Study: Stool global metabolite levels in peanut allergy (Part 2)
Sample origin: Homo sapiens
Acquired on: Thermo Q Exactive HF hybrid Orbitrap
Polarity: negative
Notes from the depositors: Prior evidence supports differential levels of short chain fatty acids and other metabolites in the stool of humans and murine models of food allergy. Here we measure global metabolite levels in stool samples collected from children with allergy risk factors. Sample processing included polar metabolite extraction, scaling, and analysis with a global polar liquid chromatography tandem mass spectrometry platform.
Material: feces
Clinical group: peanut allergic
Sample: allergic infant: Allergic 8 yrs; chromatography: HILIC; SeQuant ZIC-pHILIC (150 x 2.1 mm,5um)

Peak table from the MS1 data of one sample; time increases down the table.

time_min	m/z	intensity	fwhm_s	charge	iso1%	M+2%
2.94	283.228	9.0e4	15	-	-	-
2.94	285.244	8.9e4	10	-	-	-
2.94	433.296	7.7e4	23	-	-	-
2.94	267.233	7.2e4	15	-	-	-
2.94	285.162	6.9e4	12	-	-	-
2.94	265.683	6.8e4	21	-	-	-
2.94	277.165	6.7e4	15	-	-	-
2.94	219.168	6.6e4	16	-	-	-
2.94	237.186	6.3e4	9	-	-	-
2.94	226.614	6.2e4	13	-	-	-
2.94	296.199	5.8e4	7	-	-	-
2.94	292.152	5.5e4	21	-	-	-
2.94	365.270	5.5e4	12	-	-	-
2.94	217.654	5.2e4	16	-	-	-
2.94	234.128	5.1e4	13	-	-	-
2.94	403.216	4.6e4	13	-	-	-
2.94	247.170	4.4e4	8	-	-	-
2.94	311.724	4.4e4	11	-	-	-
2.94	221.155	4.3e4	10	-	-	-
2.94	535.274	4.3e4	15	-	-	-
2.97	231.168	2.4e5	16	-	-	-
2.97	274.141	2.2e5	18	2	34	-
2.97	275.696	2.1e5	25	-	-	-
2.97	267.699	1.7e5	18	-	-	-
2.97	614.177	1.4e5	18	1	47	33
2.97	369.174	1.3e5	16	-	-	-
2.97	551.396	1.1e5	27	-	-	-
2.97	533.384	9.6e4	19	-	-	-
2.97	239.202	9.3e4	15	-	-	-
2.97	471.206	8.3e4	15	-	-	-
2.97	371.189	7.0e4	12	-	-	-
2.97	268.706	6.4e4	15	-	-	-
2.97	287.194	6.2e4	16	-	-	-
2.97	493.354	5.9e4	21	-	-	-
2.97	316.135	5.5e4	23	-	-	-
2.97	197.154	5.4e4	7	-	-	-
2.97	87.044	5.3e4	10	-	-	-
2.97	228.144	4.7e4	21	-	-	-
2.99	507.369	2.2e5	19	1	35	-
2.99	323.186	2.0e5	15	-	-	-
2.99	505.354	1.9e5	26	1	34	-
2.99	203.136	1.5e5	26	-	-	-
2.99	204.144	1.5e5	20	-	-	-
2.99	308.120	1.5e5	16	-	-	-
2.99	218.160	1.4e5	19	-	-	-
2.99	289.210	1.3e5	19	-	-	-
2.99	291.128	1.1e5	13	-	-	-
2.99	201.104	1.1e5	14	-	-	-
2.99	521.312	1.0e5	34	-	-	-
2.99	491.337	1.0e5	25	-	-	-
2.99	547.329	9.6e4	16	-	-	-
2.99	459.311	8.8e4	19	-	-	-
2.99	517.317	8.7e4	30	-	-	-
2.99	235.170	6.8e4	102	-	-	-
2.99	298.215	6.7e4	14	-	-	-
2.99	475.343	6.5e4	19	-	-	-
2.99	435.311	5.5e4	16	-	-	-
2.99	431.280	4.9e4	12	-	-	-
2.99	456.356	4.9e4	12	-	-	-
2.99	391.140	4.8e4	7	-	-	-
2.99	246.128	4.8e4	12	-	-	-
2.99	571.294	4.2e4	7	-	-	-
3.01	217.152	2.3e5	13	-	-	-
3.01	263.194	2.2e5	20	2	31	-
3.01	265.181	2.0e5	21	-	-	-
3.01	226.112	1.9e5	14	-	-	-
3.01	315.254	1.6e5	15	-	-	-
3.01	216.144	1.6e5	23	-	-	-
3.01	299.577	1.4e5	16	2	43	-
3.01	461.327	1.3e5	18	-	-	-
3.01	385.168	1.2e5	15	-	-	-
3.01	523.327	1.0e5	39	-	-	-
3.01	318.212	7.0e4	30	-	-	-
3.01	115.076	6.9e4	17	-	-	-
3.01	366.138	6.7e4	13	-	-	-
3.01	229.654	5.8e4	18	-	-	-
3.01	205.152	5.5e4	16	-	-	-
3.01	413.201	4.7e4	10	-	-	-
3.01	297.709	4.3e4	16	-	-	-
3.03	185.154	2.0e5	12	-	-	-
3.03	227.165	1.3e5	29	2	34	-
3.03	529.284	9.6e4	14	-	-	-
3.03	478.326	9.3e4	36	-	-	-
3.03	149.133	8.2e4	15	-	-	-
3.03	265.108	8.0e4	16	-	-	-
3.03	264.173	7.0e4	19	-	-	-
3.03	383.154	6.8e4	13	-	-	-
3.03	501.322	6.3e4	24	-	-	-
3.03	543.264	5.9e4	14	-	-	-
3.03	242.176	5.9e4	9	-	-	-
3.03	181.123	4.8e4	12	-	-	-
3.03	547.364	4.6e4	13	-	-	-
3.06	455.353	1.7e5	20	-	-	-
3.06	453.322	1.4e5	28	-	-	-
3.06	311.186	1.1e5	15	-	-	-
3.06	268.141	1.1e5	36	-	-	-
3.06	227.120	1.1e5	13	-	-	-
3.06	192.081	9.8e4	19	-	-	-
3.06	319.220	9.4e4	26	-	-	-
3.06	310.215	9.0e4	20	-	-	-
3.06	232.077	8.0e4	12	-	-	-
3.06	401.200	7.8e4	20	-	-	-
3.06	262.123	6.4e4	20	-	-	-
3.06	215.165	6.3e4	12	-	-	-
3.06	537.307	6.2e4	18	-	-	-
3.06	243.197	5.6e4	10	-	-	-
3.06	409.296	5.3e4	13	-	-	-
3.08	254.126	1.6e5	17	-	-	-
3.08	197.073	1.4e5	13	-	-	-
3.08	188.096	1.4e5	13	-	-	-
3.08	297.207	1.3e5	20	-	-	-
3.08	280.014	1.3e5	14	-	-	-
3.08	427.179	1.2e5	16	-	-	-
3.08	531.299	1.2e5	17	-	-	-
3.08	320.228	1.1e5	16	-	-	-
3.08	316.117	1.1e5	20	-	-	-
3.08	469.332	1.1e5	14	-	-	-
3.08	314.582	1.0e5	17	-	-	-
3.08	489.216	9.9e4	14	-	-	-
3.08	296.200	9.8e4	28	-	-	-
3.08	232.112	9.1e4	10	-	-	-
3.08	298.153	7.6e4	13	-	-	-
3.08	400.188	7.3e4	12	-	-	-
3.08	195.139	7.2e4	18	-	-	-
3.08	165.128	6.9e4	8	-	-	-
3.08	193.123	6.8e4	13	-	-	-
3.08	305.204	6.8e4	24	-	-	-
3.08	503.302	6.6e4	21	-	-	-
3.08	225.105	6.2e4	13	-	-	-
3.08	180.099	6.0e4	9	-	-	-
3.08	437.275	5.6e4	6	-	-	-
3.08	345.211	5.6e4	9	-	-	-
3.08	553.411	5.6e4	18	-	-	-
3.08	526.382	5.2e4	13	-	-	-
3.08	284.572	5.0e4	10	-	-	-
3.08	252.156	4.8e4	10	-	-	-
3.08	527.395	4.7e4	13	-	-	-
3.08	351.218	4.6e4	13	-	-	-
3.08	233.120	4.4e4	7	-	-	-
3.11	228.160	1.7e5	14	-	-	-
3.11	283.693	1.7e5	25	-	-	-
3.11	180.089	1.6e5	16	-	-	-
3.11	285.207	1.4e5	31	-	-	-
3.11	251.667	1.1e5	24	-	-	-
3.11	284.701	1.0e5	19	-	-	-
3.11	169.123	5.8e4	11	-	-	-
3.11	396.203	5.0e4	7	-	-	-
3.14	295.134	7.4e4	10	-	-	-
3.14	281.154	5.5e4	8	-	-	-
3.17	294.148	1.4e5	31	-	-	-
3.17	194.096	1.1e5	15	-	-	-
3.17	295.191	7.6e4	28	-	-	-
3.19	451.306	2.7e5	27	1	33	-
3.19	475.306	2.1e5	35	-	-	-
3.19	249.133	2.0e5	16	-	-	-
3.19	168.115	1.9e5	11	-	-	-
3.19	485.327	1.7e5	30	-	-	-
3.19	299.166	1.6e5	32	-	-	-
3.19	525.380	1.5e5	28	-	-	-
3.19	205.087	1.5e5	12	-	-	-
3.19	551.305	1.4e5	16	-	-	-
3.19	351.082	1.3e5	17	-	-	-
3.19	165.040	1.3e5	16	-	-	-
3.19	661.287	1.3e5	15	-	-	-
3.19	241.118	1.3e5	15	-	-	-
3.19	284.154	1.3e5	26	-	-	-
3.19	272.171	1.2e5	36	-	-	-
3.19	377.198	1.2e5	15	-	-	-
3.19	206.096	1.1e5	24	-	-	-
3.19	155.107	1.1e5	16	-	-	-
3.19	357.175	1.1e5	14	-	-	-
3.19	455.317	1.0e5	22	-	-	-
3.19	567.390	1.0e5	31	-	-	-
3.19	549.379	9.3e4	28	-	-	-
3.19	232.157	9.1e4	32	-	-	-
3.19	163.112	9.0e4	15	-	-	-
3.19	290.136	8.9e4	31	-	-	-
3.19	235.134	8.1e4	26	-	-	-
3.19	289.173	8.0e4	26	-	-	-
3.19	404.293	8.0e4	14	-	-	-
3.19	533.312	7.9e4	32	-	-	-
3.19	264.138	7.8e4	17	-	-	-
3.19	305.118	7.8e4	12	-	-	-
3.19	499.364	7.3e4	22	-	-	-
3.19	190.128	7.2e4	22	-	-	-
3.19	130.087	7.0e4	39	-	-	-
3.19	293.140	6.9e4	12	-	-	-
3.19	373.260	6.7e4	21	-	-	-
3.19	191.107	6.7e4	14	-	-	-
3.19	291.690	6.4e4	9	-	-	-
3.19	489.322	6.1e4	31	-	-	-
3.19	337.238	5.5e4	9	-	-	-
3.22	447.312	1.6e5	16	-	-	-
3.22	255.133	1.5e5	28	-	-	-
3.22	427.215	1.5e5	12	-	-	-
3.22	307.122	1.5e5	12	-	-	-
3.22	93.034	1.3e5	19	-	-	-
3.22	245.936	1.3e5	12	-	-	-
3.22	265.145	1.0e5	42	-	-	-
3.22	275.176	9.5e4	23	-	-	-
